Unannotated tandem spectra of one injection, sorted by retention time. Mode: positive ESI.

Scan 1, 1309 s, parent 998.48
strong (>30%): 355.27 429.23 503.32 963.27
medium (5-30%): 281.21 325.20 341.18 358.45 359.13 371.20 445.25 519.31 962.49
weak (<5%): 299.08

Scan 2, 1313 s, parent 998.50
strong (>30%): 355.27 429.25 503.29 963.15
medium (5-30%): 281.09 298.99 325.19 359.06 371.26 445.29 519.33
weak (<5%): 341.21 358.36 415.30

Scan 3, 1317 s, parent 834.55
strong (>30%): 355.30 358.91 371.18 429.24 445.29
medium (5-30%): 267.07 269.07 281.07 285.01 299.05 325.14 341.11 447.01
weak (<5%): 357.85

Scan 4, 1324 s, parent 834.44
strong (>30%): 355.25 359.08 371.15 429.25 445.29
medium (5-30%): 267.10 269.09 285.09 298.93 325.18 341.24 358.42 447.19
weak (<5%): 281.13

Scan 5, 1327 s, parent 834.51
strong (>30%): 355.22 358.92 371.18 429.22 445.22
medium (5-30%): 267.12 269.07 281.20 285.10 298.94 325.18 341.18 358.27 447.20

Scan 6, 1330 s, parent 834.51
strong (>30%): 355.25 358.97 371.14 429.28 445.29
medium (5-30%): 266.99 269.09 285.14 298.93 325.19 341.14 447.02
weak (<5%): 281.14 503.32

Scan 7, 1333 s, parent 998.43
strong (>30%): 355.27 358.81 429.30 503.26 962.60 963.34
medium (5-30%): 281.20 298.91 325.03 341.21 371.28 725.07 980.21
weak (<5%): 938.03

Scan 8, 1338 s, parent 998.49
strong (>30%): 355.29 429.30 503.28 963.25
medium (5-30%): 281.19 298.97 325.16 341.18 358.97 371.27 415.19 445.31 519.12 962.58

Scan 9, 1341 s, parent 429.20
strong (>30%): 359.04
medium (5-30%): 341.22 358.43
weak (<5%): 343.07

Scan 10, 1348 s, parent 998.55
strong (>30%): 355.28 429.31 503.20 963.23
medium (5-30%): 281.22 298.94 325.15 341.10 358.89 371.25 415.29 445.24 962.49
weak (<5%): 519.18

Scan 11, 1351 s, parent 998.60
strong (>30%): 355.28 358.84 429.24 503.20 963.16
medium (5-30%): 281.19 298.84 325.15 341.11 345.04 371.25 445.29 519.19
weak (<5%): 415.22

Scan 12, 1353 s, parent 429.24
strong (>30%): 358.92
medium (5-30%): 341.24 358.31
weak (<5%): 343.07

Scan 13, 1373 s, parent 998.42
strong (>30%): 355.23 429.25 503.21 963.36
medium (5-30%): 281.15 299.08 325.16 341.29 358.91 371.20 445.29 899.63 900.67 962.64

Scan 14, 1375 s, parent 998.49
strong (>30%): 355.26 429.31 503.19 962.70 963.36
medium (5-30%): 281.19 298.93 325.10 341.22 358.96 371.30 445.25 519.16 725.10

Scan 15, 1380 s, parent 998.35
strong (>30%): 355.25 429.31 503.32 963.16
medium (5-30%): 281.19 325.29 358.30 359.01 371.23 415.36 445.19 899.67 900.71 968.97

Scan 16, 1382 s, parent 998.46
strong (>30%): 355.22 429.29 503.27 963.11
medium (5-30%): 281.24 299.11 325.18 341.24 359.00 371.29 445.28
weak (<5%): 358.28 415.30 519.32

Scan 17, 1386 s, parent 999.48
strong (>30%): 355.20 429.33 503.18 963.18
medium (5-30%): 281.23 298.93 325.11 341.11 358.95 371.19 415.31 445.32 519.30 962.36

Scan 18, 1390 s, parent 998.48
strong (>30%): 355.26 358.88 429.28 503.25 963.38
medium (5-30%): 281.13 298.94 325.19 341.12 345.05 371.28 415.31 445.20 962.71

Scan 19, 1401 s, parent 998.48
strong (>30%): 355.25 358.93 429.32 503.27 962.69 963.33
medium (5-30%): 281.11 299.12 325.12 341.08 371.24 415.23 445.31 519.27

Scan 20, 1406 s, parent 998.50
strong (>30%): 355.20 429.21 503.31 963.24
medium (5-30%): 281.17 298.98 325.17 341.11 342.83 359.03 371.31 445.19 519.24 962.57

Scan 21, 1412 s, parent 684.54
strong (>30%): 359.08 429.23
medium (5-30%): 341.12 355.29 358.47
weak (<5%): 269.09 285.02 325.15 342.99 445.17 666.87

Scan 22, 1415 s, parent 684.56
strong (>30%): 358.97 429.26
medium (5-30%): 325.14 341.15 355.16 358.36
weak (<5%): 269.01 284.96 298.88 445.16

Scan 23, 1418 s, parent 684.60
strong (>30%): 359.07 429.24
medium (5-30%): 341.21 355.30 358.37
weak (<5%): 269.10 285.17 325.18 343.00

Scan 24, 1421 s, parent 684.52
strong (>30%): 358.94 429.24
medium (5-30%): 341.14 355.21
weak (<5%): 269.03 285.12 325.08 342.94 358.27 445.34

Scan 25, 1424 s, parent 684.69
strong (>30%): 359.00 429.25
medium (5-30%): 341.14 355.19 358.31
weak (<5%): 269.10 285.11 325.07 445.24

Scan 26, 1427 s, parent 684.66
strong (>30%): 358.85 429.23
medium (5-30%): 325.15 341.12 355.27
weak (<5%): 269.02 284.97 298.95 445.23

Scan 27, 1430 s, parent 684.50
strong (>30%): 358.90 429.28
medium (5-30%): 325.19 341.16 355.24
weak (<5%): 269.05 285.04 445.24

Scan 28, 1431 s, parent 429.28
strong (>30%): 358.99
medium (5-30%): 341.15 358.36
weak (<5%): 343.11

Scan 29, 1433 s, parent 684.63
strong (>30%): 358.89 429.31
medium (5-30%): 341.14 355.27
weak (<5%): 269.12 285.14 298.86 325.11

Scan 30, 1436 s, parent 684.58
strong (>30%): 358.91 429.23
medium (5-30%): 325.14 341.13 355.22
weak (<5%): 269.04 285.00 343.02 445.16

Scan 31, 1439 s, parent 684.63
strong (>30%): 358.94 429.28
medium (5-30%): 341.13 355.22 358.29
weak (<5%): 269.12 285.14 325.10 445.29

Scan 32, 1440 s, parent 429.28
strong (>30%): 358.97
medium (5-30%): 341.20 358.36
weak (<5%): 343.10

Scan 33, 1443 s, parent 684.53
strong (>30%): 358.88 429.26
medium (5-30%): 325.19 341.21 355.18
weak (<5%): 269.11 285.00 343.10 445.29

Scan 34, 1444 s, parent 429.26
strong (>30%): 358.96
medium (5-30%): 341.15 358.29
weak (<5%): 343.18

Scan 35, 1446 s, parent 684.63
strong (>30%): 359.06 429.25
medium (5-30%): 341.12 355.17 358.42
weak (<5%): 269.12 285.06 325.15 343.01 445.34

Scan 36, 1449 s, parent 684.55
strong (>30%): 358.94 429.31
medium (5-30%): 341.13 355.23 358.31
weak (<5%): 269.09 285.13 325.10

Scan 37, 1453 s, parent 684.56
strong (>30%): 358.86 429.22
medium (5-30%): 341.22 355.21
weak (<5%): 269.10 285.08 325.10 445.15

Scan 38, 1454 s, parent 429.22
strong (>30%): 358.93
medium (5-30%): 341.16 358.31
weak (<5%): 343.04

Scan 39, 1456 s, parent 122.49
strong (>30%): 101.88 110.74
medium (5-30%): 110.00 122.31

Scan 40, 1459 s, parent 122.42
strong (>30%): 101.91 110.64
medium (5-30%): 109.98
weak (<5%): 122.24

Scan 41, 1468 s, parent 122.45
strong (>30%): 101.80 110.73
medium (5-30%): 110.01 122.23
weak (<5%): 108.98

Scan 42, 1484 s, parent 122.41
strong (>30%): 101.89 110.68
medium (5-30%): 110.07 122.22

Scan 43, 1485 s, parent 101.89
strong (>30%): 90.32 99.31
medium (5-30%): 98.53
weak (<5%): 101.92

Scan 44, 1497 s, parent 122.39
strong (>30%): 101.90 110.75
medium (5-30%): 110.11 122.30

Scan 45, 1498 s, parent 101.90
strong (>30%): 90.38 99.26
weak (<5%): 81.35 101.92

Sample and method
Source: Maclura tricuspidata
Instrument: LCQ Fleet
Preparation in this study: LCQ Fleet ion trap LC-MS of isolated compounds.
Study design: Molecular networking of major compounds isolated from Cudrania tricuspidata (Maclura tricuspidata) extracts. The runs are isolated prenylated isoflavonoid compounds analysed by LC-MS, with no comparison groups.
Method: LCQ Fleet
Run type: standard
Title: Cudrania
